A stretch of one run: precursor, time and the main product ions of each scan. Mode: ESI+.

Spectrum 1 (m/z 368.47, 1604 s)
122.97 6
144.99 7
161.15 8
174.22 6
187.16 9
202.00 5
210.69 7
246.37 5
257.43 7
291.97 9
298.31 5
300.05 7
301.44 9
309.30 8
311.05 6
312.39 9
325.35 5
326.36 5
336.39 29
337.34 23
351.41 7
368.46 100

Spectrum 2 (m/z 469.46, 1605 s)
329.20 61
433.36 4
436.28 5
437.38 14
450.67 10
451.34 100
452.38 31

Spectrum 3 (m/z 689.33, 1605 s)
325.19 12
341.00 22
342.08 22
343.03 66
344.11 30
345.11 35
357.08 10
358.12 27
359.14 19
429.34 8
430.26 17
431.09 95
432.14 39
433.10 93
434.10 19
620.37 9
628.48 10
657.59 15
670.93 14
671.57 17
672.52 9
689.28 100

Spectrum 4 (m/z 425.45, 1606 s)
322.38 100
393.43 13
407.30 14
408.39 5

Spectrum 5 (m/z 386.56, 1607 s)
175.06 2
177.14 3
197.14 2
200.09 2
254.16 6
260.18 2
287.44 2
297.48 5
298.53 3
300.19 2
313.42 6
318.12 3
325.32 5
328.36 3
329.24 2
350.41 2
354.35 19
355.29 14
357.40 2
368.38 20
369.34 2
386.28 100

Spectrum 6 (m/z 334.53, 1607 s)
150.79 8
192.99 7
210.12 11
215.20 15
241.19 9
242.50 7
247.17 21
248.82 9
267.12 9
275.06 24
277.13 31
289.78 9
291.25 21
298.26 11
299.72 13
302.05 15
303.28 100
304.20 6
316.29 17
317.19 20
319.21 98
320.31 25

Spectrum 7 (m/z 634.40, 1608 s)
295.78 29
309.79 27
326.47 15
331.47 28
349.32 16
353.59 21
363.24 14
517.49 18
534.46 16
559.43 27
569.66 15
571.61 15
573.47 33
575.63 19
588.32 19
601.18 35
602.53 20
615.59 100
616.85 67
617.57 74
618.74 13
625.91 28

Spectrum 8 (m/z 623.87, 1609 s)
221.14 29
295.10 18
349.28 17
473.50 83
474.34 22
491.47 79
492.39 10
500.24 12
533.52 42
534.56 12
537.60 9
555.29 19
563.13 9
565.45 14
566.46 9
569.08 11
577.81 13
591.63 27
595.41 11
606.03 11
606.63 12
623.53 100

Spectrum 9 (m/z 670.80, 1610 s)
283.40 16
284.26 19
311.51 19
312.38 8
364.14 8
372.50 8
416.50 12
502.38 11
534.11 21
550.67 10
601.90 36
611.02 19
612.15 8
613.60 17
638.65 9
639.54 12
647.51 12
652.69 32
653.68 8
658.48 13
662.14 11
670.45 100

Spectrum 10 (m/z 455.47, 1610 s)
167.03 63
232.15 11
241.12 11
279.46 9
313.37 10
315.24 85
316.25 13
323.22 13
329.20 100
330.18 15
366.14 9
382.65 10
383.44 9
387.15 28
395.36 11
411.46 9
422.80 34
423.50 67
432.87 17
436.48 54
437.42 72
438.63 10

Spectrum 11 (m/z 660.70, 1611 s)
294.51 14
308.62 15
310.18 21
354.42 100
355.38 23
370.82 15
408.18 14
443.49 13
461.25 23
531.76 13
549.64 17
597.64 15
601.73 27
603.36 14
625.51 37
627.49 48
628.60 14
641.64 17
642.75 85
643.52 19
646.29 17
660.73 26

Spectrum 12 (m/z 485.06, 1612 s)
209.09 17
309.43 21
329.25 63
343.24 15
344.27 25
345.30 22
385.52 14
397.42 15
399.35 18
416.46 31
427.47 39
442.41 29
449.36 18
450.51 23
451.47 14
452.38 46
453.35 100
454.20 14
455.88 18
466.44 14
467.41 75
476.13 19

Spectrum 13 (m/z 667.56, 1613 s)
304.71 10
311.37 100
312.26 16
418.45 8
430.62 8
475.46 24
476.28 16
493.55 28
496.62 9
535.53 15
536.60 16
547.41 12
569.42 39
570.50 11
598.61 12
599.40 10
607.48 56
623.45 12
635.59 26
637.81 16
649.06 16
650.50 8

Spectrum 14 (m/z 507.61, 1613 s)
335.62 39
337.28 17
353.25 29
377.73 20
381.24 23
418.81 20
423.04 19
432.56 29
433.42 15
439.01 100
445.52 19
447.56 86
449.51 33
471.36 16
474.48 15
475.41 84
485.46 15
488.33 19
489.51 79
490.54 18
499.01 15
507.33 63

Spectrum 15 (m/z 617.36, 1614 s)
178.92 46
180.05 43
181.08 17
195.20 22
264.14 17
280.10 29
317.51 21
363.40 18
364.34 50
481.20 43
491.58 15
505.58 18
529.18 15
531.59 29
532.49 100
533.56 32
549.10 36
555.42 19
559.50 15
598.62 23
599.54 28
617.50 71

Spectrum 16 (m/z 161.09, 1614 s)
104.94 10
118.89 12
128.85 16
133.00 100
161.03 17

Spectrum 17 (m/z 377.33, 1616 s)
156.07 41
191.10 15
195.17 65
207.21 9
227.20 19
236.05 10
241.00 64
248.10 9
249.09 11
254.18 10
277.16 9
289.14 15
308.88 19
317.11 30
318.96 30
331.06 13
333.36 22
344.46 33
345.32 100
359.49 37
361.46 15
377.31 26

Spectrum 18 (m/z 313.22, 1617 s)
94.97 7
158.21 6
201.06 100
203.16 11
225.20 6
229.30 20
239.08 6
243.20 8
245.11 42
253.12 9
255.23 6
256.46 10
265.30 15
267.19 18
268.35 56
277.11 9
280.24 19
281.15 51
282.71 22
295.48 16
300.77 10
313.28 6

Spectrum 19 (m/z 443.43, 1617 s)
161.03 8
211.98 5
261.25 17
300.00 5
302.39 4
303.21 6
304.67 6
308.22 28
309.36 99
310.37 50
311.15 5
329.24 4
330.36 6
355.31 6
382.45 5
383.21 10
385.34 5
399.25 10
411.40 27
425.15 16
427.01 4
443.58 100

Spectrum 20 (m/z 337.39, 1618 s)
123.06 6
147.08 5
149.04 5
161.17 6
175.10 5
201.02 100
225.13 4
245.36 11
249.16 8
263.29 14
275.09 5
279.19 8
291.21 4
294.56 7
304.06 5
305.18 41
306.26 5
307.48 8
314.80 4
319.18 20
320.24 7
322.22 15

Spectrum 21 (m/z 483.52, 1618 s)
255.47 10
279.23 11
283.13 19
289.19 10
329.21 68
330.49 14
339.31 11
343.29 38
369.31 9
382.81 12
400.33 8
415.36 12
421.38 9
422.33 10
423.31 23
440.26 11
447.41 15
451.30 100
452.34 19
461.64 9
465.37 69
466.55 47

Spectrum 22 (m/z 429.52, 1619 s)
169.05 4
189.02 4
301.28 13
309.32 13
310.26 7
317.23 30
325.64 5
329.27 5
341.02 63
358.00 6
358.88 9
360.96 5
368.56 6
369.28 4
371.32 7
387.29 12
396.50 5
397.36 27
410.88 8
411.83 4
420.54 12
429.38 100

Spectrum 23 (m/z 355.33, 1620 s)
163.06 5
197.13 5
218.94 8
226.98 7
245.28 20
247.20 11
254.31 8
263.24 28
265.40 6
266.99 100
268.53 8
281.25 8
285.02 25
287.11 31
297.17 10
319.36 8
323.23 35
337.35 33
338.64 6
339.25 12
355.37 12

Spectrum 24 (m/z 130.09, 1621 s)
56.98 8
74.01 47
83.93 12
97.95 7
99.86 100
101.81 10
130.08 43

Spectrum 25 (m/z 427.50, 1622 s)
166.99 7
185.00 16
189.02 6
283.12 4
296.31 4
301.15 32
308.41 7
315.10 19
322.39 5
323.39 5
324.45 26
327.35 11
329.23 16
339.23 4
359.27 18
367.33 5
369.41 13
395.33 100
396.28 7
409.21 16
418.79 5
427.33 24

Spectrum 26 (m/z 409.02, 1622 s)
239.17 16
263.27 22
268.27 25
273.14 26
281.24 19
305.05 30
306.50 20
309.32 18
317.27 16
321.36 35
335.32 71
341.27 100
349.34 30
350.85 42
351.61 25
364.40 20
365.35 49
376.64 96
377.31 77
378.32 47
390.41 31
391.38 92

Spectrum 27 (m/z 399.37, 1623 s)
254.94 5
296.38 100
311.32 8
325.29 4
331.29 10
355.09 5
363.16 4
366.81 6
367.43 21
380.69 7
381.39 8
399.45 13

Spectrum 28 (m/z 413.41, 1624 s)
170.90 9
189.11 12
212.39 5
272.94 14
301.10 100
302.12 10
310.34 5
329.29 13
339.26 6
345.18 19
353.43 10
355.53 7
381.26 73
382.40 7
395.45 15
413.45 8

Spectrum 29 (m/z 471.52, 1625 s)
219.23 64
281.36 23
325.22 16
327.48 23
329.27 36
330.25 42
331.32 31
332.16 18
341.06 15
345.05 25
387.53 61
404.97 47
411.18 30
413.43 40
437.74 25
438.69 23
439.41 64
440.53 22
452.74 22
453.50 49
462.05 19
471.57 100

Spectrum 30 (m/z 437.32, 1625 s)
301.25 44
349.26 5
368.55 9
369.19 100
377.30 19
393.38 6
405.51 24
419.41 5
437.29 63

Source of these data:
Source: Actaea racemosa
MS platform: LTQ XL
Run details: material: commercial supplement
Data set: Analysis of botanicals and botanical supplements by LC-MS/MS-based molecular networking: approaches for annotating plant metabolites and authentication
MassIVE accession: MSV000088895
